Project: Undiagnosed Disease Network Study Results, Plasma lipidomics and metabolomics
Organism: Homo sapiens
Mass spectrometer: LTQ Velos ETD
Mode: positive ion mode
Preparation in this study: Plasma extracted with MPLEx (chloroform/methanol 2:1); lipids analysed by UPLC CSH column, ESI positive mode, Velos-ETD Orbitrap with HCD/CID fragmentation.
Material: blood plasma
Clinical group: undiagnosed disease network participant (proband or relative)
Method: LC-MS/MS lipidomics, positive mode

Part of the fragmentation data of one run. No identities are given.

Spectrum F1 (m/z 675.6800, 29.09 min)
147.1176	11.1
149.1320	11.0
161.1318	14.6
200.2130	8.8
284.9683	8.9
305.2461	70.9
306.2491	100.0
307.2536	29.1
335.8756	7.6
337.1555	7.3
369.3520	15.9
370.3555	31.4
371.3594	27.7
419.7299	9.2
465.5532	9.1
490.0558	8.2
546.2892	7.7

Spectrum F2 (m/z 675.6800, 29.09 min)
138.0582	1.1
224.0250	1.3
234.2213	1.6
244.2107	1.2
247.1958	1.7
305.1748	73.5
306.1809	100.0
307.1662	39.7
369.3014	25.5
370.3302	5.8
371.1888	2.5
517.4661	2.3
587.5408	1.8
657.4432	1.8
658.4465	3.1

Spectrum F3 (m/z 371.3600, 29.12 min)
135.0640	45.7
136.0596	48.2
147.0528	31.7
148.0628	36.9
161.0725	44.9
162.0887	73.5
163.0870	33.0
176.1171	36.6
189.1458	32.8
190.1609	49.0
204.1790	39.7
216.2160	56.8
220.2072	32.0
230.2094	41.8
234.2189	53.0
235.2053	34.0
243.2043	35.1
244.2195	100.0
245.2124	66.1
258.2470	62.6
259.2914	55.3
260.2819	60.4
261.2824	41.5
274.2838	54.2
275.2969	36.5
287.3404	31.1
288.2993	64.8
289.3006	53.8

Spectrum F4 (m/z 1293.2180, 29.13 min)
491.4318	21.6
537.1512	13.1
629.6727	12.4
636.0272	11.2
787.7350	6.2
789.5197	9.8
808.5823	6.8
822.9994	7.2
941.6819	8.6
953.7635	7.6
1041.7708	100.0
1057.6841	13.3
1059.9211	19.4
1082.1359	31.6
1083.9976	10.5
1097.9434	9.8
1107.7295	25.4
1160.7734	7.4
1168.1874	8.3
1196.0712	6.9
1237.9293	30.1
1239.0328	9.5
1246.3628	6.4
1249.2498	16.5
1255.9966	14.4
1257.6974	15.2
1275.4307	26.4
1276.1606	17.6

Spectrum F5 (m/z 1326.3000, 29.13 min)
593.1999	46.5
619.5154	100.0
674.6489	81.4
679.6295	12.4
878.2354	12.1
989.8471	37.1
1089.0083	14.6
1093.9302	61.5
1096.1150	11.6
1166.3799	41.1
1193.6688	52.4
1266.9296	10.8
1268.9827	15.7
1277.8738	67.7
1296.0946	31.1
1298.2809	44.9
1308.0953	45.1
1314.2080	33.5

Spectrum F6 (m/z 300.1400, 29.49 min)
114.1211	27.7
154.9734	7.1
171.0233	6.5
177.1889	15.0
185.9399	7.2
218.0658	17.9
229.9439	12.4
240.1449	36.1
241.0191	26.8
245.1524	23.2
268.2147	8.6
282.1004	75.2
283.1546	100.0

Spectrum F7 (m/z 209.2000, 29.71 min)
139.0298	12.2
148.9348	100.0
151.9295	2.2
153.0548	2.3
163.1430	1.7
166.2025	3.0
166.9553	41.7
190.9258	99.9
192.0002	1.6

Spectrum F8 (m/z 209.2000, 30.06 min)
139.0650	10.8
148.9934	100.0
166.9986	53.8
168.0869	1.2
181.1091	1.1
189.0777	1.4
191.0156	86.5

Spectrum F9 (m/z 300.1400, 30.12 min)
152.1671	10.3
211.2410	5.1
264.1665	37.3
265.8398	17.3
283.2345	100.0

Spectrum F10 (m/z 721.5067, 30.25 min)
387.2072	10.1
477.2427	9.6
489.3990	7.2
491.3901	5.7
533.4878	6.2
585.2227	10.8
586.1804	7.0
591.3527	18.1
595.3558	29.8
597.4893	13.7
603.4915	7.1
607.5221	10.5
633.4014	14.7
636.2465	20.1
637.0037	12.1
643.4767	8.7
645.5341	8.8
658.1479	5.9
661.2005	39.6
662.3187	10.6
663.3382	10.6
679.3345	6.1
685.5705	15.1
686.5999	6.7
702.8235	15.2
703.6720	28.1
704.5219	13.7
721.5118	100.0

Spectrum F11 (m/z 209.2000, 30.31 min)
100.1253	4.8
139.0796	9.9
148.9511	100.0
151.0869	1.0
153.0710	1.3
163.0821	1.8
166.9604	55.4
167.9386	1.8
182.1292	9.3
191.0931	80.6
192.0328	1.4

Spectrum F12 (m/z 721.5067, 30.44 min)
323.1179	15.9
343.1260	12.0
387.0258	25.3
397.3765	24.1
447.3041	16.1
491.2990	20.8
511.3885	15.6
542.8378	19.8
547.4291	15.5
584.9064	39.1
585.9037	27.5
595.3405	60.1
597.3981	44.7
618.2936	12.6
631.5038	12.1
633.4811	12.1
636.3336	61.0
661.3343	97.3
663.2769	76.2
664.2568	12.6
675.6920	15.3
676.9623	11.9
685.6684	33.5
687.5518	14.3
702.8022	28.6
703.4821	100.0
704.5327	59.0
713.0374	21.7

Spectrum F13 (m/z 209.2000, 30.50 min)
121.0553	1.9
139.0668	13.6
149.0158	94.8
150.1000	1.1
151.1595	1.6
152.1592	1.5
153.1296	2.2
166.9755	54.7
167.9290	1.8
177.1657	1.7
182.1646	15.1
189.1086	1.1
190.9687	100.0
192.0243	2.1

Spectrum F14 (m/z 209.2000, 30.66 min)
100.1132	3.1
110.1199	1.3
135.0847	1.1
135.9726	1.4
138.9996	11.2
148.9770	100.0
152.1815	2.1
153.1953	2.3
166.9777	52.1
182.2350	10.2
191.0685	73.4
192.0334	2.4

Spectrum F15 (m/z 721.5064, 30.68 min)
373.1777	24.5
387.1906	14.7
441.2823	15.2
443.1295	11.7
475.4374	13.4
491.2804	15.6
547.4934	19.6
575.3882	13.8
585.1623	28.1
586.1463	27.6
594.5363	23.5
595.3474	38.1
597.5609	14.7
633.7255	13.0
636.3395	39.2
637.1408	28.1
647.2348	29.8
660.5830	14.6
661.4338	67.3
662.2904	15.2
663.2357	30.8
675.5659	19.3
677.5499	12.1
685.3763	39.3
686.5828	14.8
702.6442	40.8
703.5634	100.0
704.5241	52.9

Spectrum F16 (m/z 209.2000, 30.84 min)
100.0679	3.2
113.1120	1.2
121.0568	1.1
135.0929	2.0
139.1159	10.2
148.9852	100.0
151.0459	1.4
152.1729	1.0
153.1949	1.8
163.1627	1.1
165.8948	2.4
167.0111	48.9
173.2025	1.8
182.1081	14.9
189.1202	1.4
190.9904	85.0
191.9927	1.1

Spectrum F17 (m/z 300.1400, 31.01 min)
139.0423	11.5
170.0682	19.9
186.0092	4.4
207.2339	9.4
210.9155	33.4
219.1019	19.0
226.0762	17.3
238.2691	40.8
245.1557	100.0
246.9372	12.4
252.1484	29.2
265.1977	12.1
282.1361	28.7
283.2326	26.4

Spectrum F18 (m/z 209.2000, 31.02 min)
100.1290	3.5
135.0327	1.1
138.9845	8.7
148.9199	100.0
153.0421	1.9
163.1818	1.8
166.1455	5.1
166.9607	56.2
173.0864	1.1
181.0708	1.3
182.1092	17.2
188.7739	1.2
189.8604	4.5
190.9576	87.2
191.8954	1.2

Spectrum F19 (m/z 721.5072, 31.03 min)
112.9773	21.0
123.0424	35.5
144.8475	26.7
184.0425	22.2
184.0755	32.0
185.0677	20.5
195.1013	22.4
202.0630	26.9
230.7374	26.5
238.2988	22.8
258.7588	21.4
330.1749	25.9
340.8516	22.4
357.1470	70.5
371.1634	100.0
372.1643	30.9
408.0905	26.6
409.9910	23.7
469.2006	48.8
512.1592	23.6
523.5932	21.4
595.3368	65.5
644.2591	24.2

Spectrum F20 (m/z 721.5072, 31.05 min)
351.1340	15.5
421.3556	14.1
429.2992	15.1
446.7924	22.3
464.2498	13.3
469.2137	13.4
529.0851	15.4
533.2266	19.3
584.9481	26.5
585.9924	21.3
589.2922	14.7
591.3551	16.3
595.3214	44.0
597.4842	39.0
623.2028	16.1
636.2775	78.6
637.0254	21.5
647.5958	20.7
648.3195	14.6
661.4288	100.0
663.2221	58.8
664.4233	18.6
677.0291	16.2
685.5263	16.2
686.5848	32.0
702.7236	37.5
703.5395	96.6
704.4292	47.9

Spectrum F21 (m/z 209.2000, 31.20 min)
100.1333	2.0
133.1629	1.4
139.0067	11.8
148.9688	100.0
152.0968	1.1
153.0302	1.2
163.1033	1.1
166.9224	52.0
167.8469	1.5
173.1078	1.3
182.1310	14.8
190.9770	83.3
192.1560	1.7

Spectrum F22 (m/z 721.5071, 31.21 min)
107.9661	35.4
174.1217	30.3
184.0730	45.4
357.1461	51.1
371.1620	100.0
372.1685	64.0
465.0211	32.4
465.3621	33.6
469.1947	62.1
525.8696	31.2
545.2448	30.4
595.3387	86.3
599.5686	41.7
605.3713	42.3
653.0900	29.0

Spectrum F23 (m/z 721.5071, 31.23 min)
373.3331	14.0
387.1605	21.4
443.2722	22.0
461.2850	11.1
477.4401	12.6
549.2507	11.4
567.6083	11.2
585.1196	37.9
586.1868	14.9
590.5872	11.7
591.3627	13.0
594.6503	11.2
595.4368	63.6
597.4737	22.8
619.9328	16.6
621.3574	11.0
632.6848	11.8
636.3974	50.5
637.2267	11.1
645.5899	13.0
647.5054	19.3
661.4701	100.0
662.6888	32.5
663.5681	33.3
685.5996	15.9
702.6680	34.4
703.6531	72.1
704.4702	29.1

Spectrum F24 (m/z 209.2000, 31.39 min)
100.0881	2.2
139.0359	10.5
148.9470	98.9
153.1116	2.8
166.9079	50.3
167.9410	2.2
182.1249	14.2
190.9484	100.0

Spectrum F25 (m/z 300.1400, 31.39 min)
109.0605	5.1
118.9498	6.8
163.1513	33.6
223.1007	8.7
224.0971	7.9
226.2583	9.8
282.2354	18.8
283.2170	100.0

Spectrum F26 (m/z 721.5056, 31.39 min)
116.9241	34.5
123.0421	71.4
160.9430	34.6
172.8093	43.3
184.0729	50.3
195.0975	48.6
350.3823	32.1
357.1440	57.1
371.1643	100.0
372.1629	48.7
385.1797	65.2
410.1024	42.0
469.1946	67.4
513.0880	42.9
555.0527	32.5
595.3378	80.3

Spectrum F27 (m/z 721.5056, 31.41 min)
353.1794	8.4
443.2312	17.4
469.3002	16.0
509.4348	12.3
531.4781	11.0
533.2736	21.6
546.4020	10.1
574.5842	9.9
577.4184	10.5
585.1093	33.3
586.0684	12.7
589.1432	17.1
595.3693	61.1
597.4222	25.3
603.4958	8.6
633.3450	12.3
636.3099	51.3
637.2217	13.8
647.4719	20.1
657.7574	9.5
661.5267	76.8
663.2187	40.9
664.2520	10.3
675.4365	13.0
702.6290	46.5
703.5864	100.0
704.5216	25.8
712.7789	19.1

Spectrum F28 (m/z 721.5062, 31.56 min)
107.9671	48.3
109.0381	25.4
145.8862	29.2
184.0728	50.3
186.8016	40.3
197.0802	32.6
205.0054	31.7
357.1465	69.1
371.1636	100.0
372.1639	42.3
387.8520	30.5
469.1973	45.9
560.8519	34.1
595.3402	66.2
609.1033	34.8

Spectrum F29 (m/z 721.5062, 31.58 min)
373.2327	14.7
477.2179	24.7
489.5824	18.4
531.3140	20.3
547.4046	28.1
579.4055	16.6
585.1254	69.1
586.0983	32.1
595.3639	100.0
597.5636	29.6
605.3864	14.6
607.6359	22.6
609.7674	16.0
636.3239	99.8
647.6149	15.5
658.1005	23.6
659.6339	24.4
661.6435	51.9
662.5756	26.5
663.6441	45.0
675.1406	24.2
685.5355	53.7
686.7023	15.7
691.1689	15.0
702.8301	58.4
703.6634	80.5
704.5834	53.9
716.1188	15.1

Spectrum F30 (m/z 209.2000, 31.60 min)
83.0568	1.0
100.1346	3.3
139.0695	11.5
149.0087	100.0
151.1207	2.2
153.1509	1.9
166.9621	47.6
182.2260	10.7
188.9312	1.4
191.0227	92.0
191.8800	2.4

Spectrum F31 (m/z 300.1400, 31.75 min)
134.0477	4.9
156.0957	4.2
205.0813	4.4
219.1031	22.5
239.0976	29.2
240.0978	22.1
242.1028	14.7
245.0628	66.2
256.1907	17.4
265.0996	16.5
282.2144	69.1
283.1661	100.0

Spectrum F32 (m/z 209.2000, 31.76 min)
83.0457	1.6
100.0325	3.1
135.1394	1.2
139.0286	14.4
148.9218	99.4
151.1352	2.3
163.0771	3.5
166.1915	4.5
166.9963	49.6
181.1532	2.0
182.1722	12.6
191.0003	100.0

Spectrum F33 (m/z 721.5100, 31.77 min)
90.1179	20.1
90.1220	21.6
102.9381	23.1
123.0411	35.6
141.9150	25.6
184.0730	75.1
192.1711	30.0
263.9520	29.4
268.1467	27.9
350.1699	27.6
357.1436	42.5
371.1648	85.5
385.1824	44.5
395.0742	22.7
396.2501	23.4
420.8101	25.9
469.1893	43.4
545.4713	30.9
587.5253	28.8
595.3358	100.0
605.3699	33.3
675.1672	28.1
690.1647	33.2
694.2501	27.3

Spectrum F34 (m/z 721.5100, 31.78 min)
373.1016	17.6
443.1965	14.8
469.1100	20.5
489.4091	15.0
547.3515	20.4
585.0105	57.9
586.0161	22.8
587.5248	19.1
595.3165	42.9
597.5164	16.9
605.1297	15.4
607.9376	15.3
627.2405	15.1
632.9475	19.9
636.1760	58.1
636.8754	16.8
643.5591	16.5
647.2984	24.9
657.6937	23.6
661.3105	100.0
663.3350	25.6
664.3100	16.8
675.3163	16.2
685.4147	27.2
686.4486	19.7
702.8624	88.6
703.7070	71.8
704.5447	21.9

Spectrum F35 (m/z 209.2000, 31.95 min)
100.0963	3.8
139.0184	11.4
148.9259	100.0
151.1155	2.1
152.0579	2.0
153.0441	2.3
163.0735	2.0
166.9078	49.3
182.0907	13.5
190.9111	79.2
191.9892	1.4

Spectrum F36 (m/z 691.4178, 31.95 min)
123.0413	5.2
135.0272	3.9
152.1166	4.3
190.2102	4.2
275.1483	4.3
282.7345	4.6
301.1402	13.9
324.6755	4.6
343.1323	28.9
357.1474	100.0
359.3814	4.3
359.4083	4.1
371.1629	37.8
385.1801	7.5
413.2662	29.1
414.7982	4.3
425.9151	4.1
529.9099	3.8
560.3493	3.8
673.4988	58.3

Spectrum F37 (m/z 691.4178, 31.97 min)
301.1294	23.3
343.1303	1.2
357.1227	1.6
371.1866	1.6
413.2158	100.0
519.2321	1.2
555.1877	2.8
606.0748	3.6
630.5714	2.1
631.4982	3.7
632.5223	1.1
633.4521	1.4
645.6237	1.0
672.5618	2.6
673.4982	16.2
674.5120	4.6
691.4200	9.0

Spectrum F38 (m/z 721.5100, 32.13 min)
341.2780	12.7
351.2689	13.8
391.1304	19.9
443.2238	17.9
469.2770	23.6
493.4983	14.9
507.4717	13.5
537.2781	11.2
559.8261	19.2
561.4062	13.3
585.1440	43.2
586.2227	12.7
591.2673	14.5
595.3493	51.7
597.4969	10.8
606.9838	21.8
617.7706	11.2
636.5074	100.0
658.2144	12.6
661.2980	56.2
662.1004	18.4
663.2429	15.1
685.5861	19.8
686.5339	11.5
702.6832	38.9
703.5791	78.5
704.4628	51.9
712.9202	16.8

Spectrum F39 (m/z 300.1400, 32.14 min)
113.0568	12.3
118.8652	34.9
200.0323	18.1
225.1426	7.7
241.1776	37.6
244.9608	44.2
258.1752	17.1
282.2633	51.5
283.2088	100.0

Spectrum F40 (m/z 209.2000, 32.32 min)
100.1280	3.2
139.0161	14.7
148.9702	100.0
151.0804	1.1
166.9668	48.3
167.9160	2.0
182.1730	12.7
189.0393	1.2
190.9929	91.4
192.0957	1.3

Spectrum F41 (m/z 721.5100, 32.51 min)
283.1760	11.5
371.2627	14.2
414.3100	11.4
421.4462	11.4
443.2940	19.7
469.3661	10.8
533.3920	18.3
545.1252	11.1
554.1264	12.4
585.8592	51.4
595.3151	93.9
597.5679	17.5
603.2270	12.2
607.4254	12.1
627.1993	18.6
633.4380	14.0
634.6576	12.8
636.0864	45.8
636.9148	21.4
649.8315	17.3
661.4092	78.2
663.1683	73.8
664.2750	17.3
685.5699	28.4
694.4010	12.7
702.7531	74.8
703.6595	100.0
704.5598	23.8

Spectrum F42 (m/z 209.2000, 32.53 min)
121.9666	1.0
139.0853	12.4
148.9498	100.0
153.1090	3.0
163.1490	1.1
166.9773	56.3
167.8968	1.2
182.1267	10.3
191.0214	86.7

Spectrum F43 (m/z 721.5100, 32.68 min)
90.8764	18.9
161.2032	20.0
184.0742	27.4
246.0444	19.9
266.0023	22.0
300.1144	21.1
357.1454	39.2
371.1636	88.6
449.3069	20.5
469.1925	43.8
535.0386	20.2
595.3367	100.0
604.6791	21.8
638.5427	23.1

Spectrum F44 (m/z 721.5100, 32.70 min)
301.2754	10.1
371.1274	12.0
373.1400	15.7
443.0386	15.8
501.2361	11.6
519.3706	12.7
528.0046	13.3
585.1408	33.2
586.1276	22.4
595.3312	22.9
597.5085	9.7
632.4066	10.6
633.3706	8.9
634.4962	11.4
636.1797	31.6
636.9857	20.9
639.1656	10.4
647.3376	17.6
660.4832	22.0
661.5730	56.0
662.7410	8.9
663.7937	21.8
677.5933	9.7
685.4402	17.5
692.2678	10.2
702.5139	31.6
703.5124	100.0
704.4451	16.9

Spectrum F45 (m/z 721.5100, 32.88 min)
359.1987	11.9
397.2391	12.2
443.0829	12.7
465.4415	13.9
481.8825	16.5
535.3361	12.1
559.3866	14.4
563.1688	10.4
585.1100	36.5
586.1951	15.0
589.5417	11.9
591.3016	16.2
595.4047	100.0
597.4970	20.5
601.2646	10.9
636.3401	58.5
637.1081	30.7
645.2414	12.5
647.3666	15.7
660.7050	24.1
661.5193	75.5
662.4498	24.5
663.3495	42.3
685.6906	19.0
686.5779	13.4
702.8495	26.1
703.6805	77.6
704.5899	43.5

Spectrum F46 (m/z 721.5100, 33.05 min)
102.9302	26.4
107.9674	38.0
122.8549	28.7
153.0530	24.6
184.0713	45.8
221.9012	25.0
241.0750	28.3
290.3191	25.9
357.1476	74.6
371.1626	100.0
372.1617	51.1
373.1486	31.2
392.3820	29.3
397.2817	27.7
401.4646	25.7
436.3057	28.8
469.1988	52.4
481.4995	31.0
595.3406	82.1
615.0552	23.7
688.0527	28.3

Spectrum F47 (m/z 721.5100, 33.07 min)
311.1560	8.3
343.1814	5.0
359.0739	5.1
369.2423	5.4
395.1801	5.2
442.2114	6.5
469.2839	5.0
519.2800	7.0
585.1010	9.9
586.0781	6.7
587.5425	5.5
591.2504	7.2
595.2443	38.2
597.5320	8.9
607.2620	8.0
636.2578	45.8
637.0399	7.0
647.4736	8.2
658.4351	6.9
661.3554	37.6
663.1233	8.1
663.7944	5.4
685.3072	10.9
686.5961	5.8
702.5938	20.0
703.5020	31.0
704.5307	19.9
721.5172	100.0

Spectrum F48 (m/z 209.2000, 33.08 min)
100.0385	2.4
135.0854	1.3
139.1363	8.6
148.9316	100.0
151.0503	1.9
153.1329	2.3
163.0993	1.6
166.9737	49.1
182.1810	11.6
191.0034	81.9
192.1484	1.0

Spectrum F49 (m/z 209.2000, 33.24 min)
100.1232	2.5
135.1157	1.5
136.1196	1.1
139.0173	11.0
148.9173	100.0
152.0238	1.2
153.0764	2.4
165.1633	1.3
166.9454	57.7
167.9255	1.5
173.1416	1.2
182.1164	12.0
190.9966	80.2
192.0804	1.0

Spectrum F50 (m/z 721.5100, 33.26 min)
443.3363	14.2
495.6038	12.1
517.3107	17.7
531.3395	22.0
533.2319	19.6
549.2554	14.2
585.1886	40.0
586.0328	27.3
595.3064	93.7
607.1873	20.8
617.3982	15.0
634.9327	17.3
636.1400	61.0
637.1694	33.9
639.3422	19.0
643.6565	15.0
645.4373	12.6
658.2971	13.0
660.6161	13.8
661.3019	75.9
662.1438	18.6
663.1992	44.9
675.4976	18.0
685.5608	31.2
691.0485	14.6
702.5900	44.8
703.4744	100.0
704.6101	34.8

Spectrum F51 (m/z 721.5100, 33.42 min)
90.8593	29.3
115.1443	30.7
123.0415	56.8
172.1223	34.0
180.8576	29.9
191.0228	29.5
248.7510	39.0
292.8389	29.8
357.1478	73.1
371.1633	100.0
372.1668	74.0
387.1594	34.7
391.0080	29.5
434.6939	26.3
434.7098	26.6
547.4271	32.6
595.3403	69.9
622.5929	35.1
639.8795	34.6
685.2826	36.3
693.8494	46.1
